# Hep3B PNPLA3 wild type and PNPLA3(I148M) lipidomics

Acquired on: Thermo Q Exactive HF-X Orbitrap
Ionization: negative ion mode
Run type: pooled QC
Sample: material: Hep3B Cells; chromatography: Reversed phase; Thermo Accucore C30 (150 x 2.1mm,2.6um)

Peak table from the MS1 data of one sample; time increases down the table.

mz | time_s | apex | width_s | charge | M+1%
747.6166 | 1424 | 3.4e5 | 194 | - | -
764.6078 | 1427 | 4.0e4 | 63 | - | -
762.6009 | 1428 | 2.5e5 | 99 | - | -
214.4816 | 1429 | 7.2e4 | 23 | - | -
541.4642 | 1429 | 6.1e4 | 71 | - | -
213.9105 | 1429 | 4.9e4 | 115 | - | -
597.5462 | 1430 | 5.6e4 | 28 | - | -
214.4783 | 1434 | 8.2e4 | 23 | - | -
773.6418 | 1435 | 6.1e4 | 117 | - | -
668.6266 | 1437 | 5.7e4 | 12 | - | -
599.5076 | 1437 | 4.1e4 | 71 | - | -
763.6044 | 1437 | 1.3e5 | 98 | - | -
717.6112 | 1437 | 4.9e4 | 29 | - | -
710.6498 | 1438 | 1.5e5 | 178 | - | -
860.8477 | 1438 | 4.1e4 | 19 | - | -
581.5278 | 1439 | 1.3e5 | 183 | 1 | 50
514.4544 | 1439 | 4.0e4 | 77 | - | -
499.4356 | 1440 | 3.3e5 | 166 | - | -
701.5842 | 1440 | 3.2e5 | 160 | - | -
667.6249 | 1440 | 9.5e4 | 181 | - | -
248.8873 | 1440 | 6.1e4 | 34 | - | -
525.4707 | 1440 | 5.1e4 | 131 | - | -
731.6224 | 1441 | 2.6e5 | 180 | 1 | 24
728.6033 | 1441 | 6.7e4 | 71 | - | -
369.3374 | 1441 | 5.1e4 | 71 | - | -
227.9815 | 1442 | 5.8e4 | 44 | - | -
245.9834 | 1442 | 4.0e4 | 32 | - | -
757.6465 | 1443 | 8.3e4 | 151 | - | -
248.9450 | 1443 | 6.7e4 | 8 | - | -
462.3225 | 1445 | 6.9e4 | 163 | - | -
743.6330 | 1449 | 4.9e4 | 116 | - | -
1141.8421 | 1451 | 5.1e4 | 15 | 1 | 64
1017.8371 | 1452 | 5.3e4 | 78 | - | -
770.5743 | 1453 | 8.0e4 | 100 | 1 | 48
735.5819 | 1454 | 3.3e5 | 157 | - | -
782.6107 | 1455 | 4.0e4 | 56 | - | -
726.6451 | 1457 | 2.9e5 | 194 | - | -
541.4846 | 1458 | 9.3e4 | 180 | - | -
695.6552 | 1458 | 7.9e4 | 101 | 1 | 59
429.3571 | 1458 | 4.0e4 | 7 | - | -
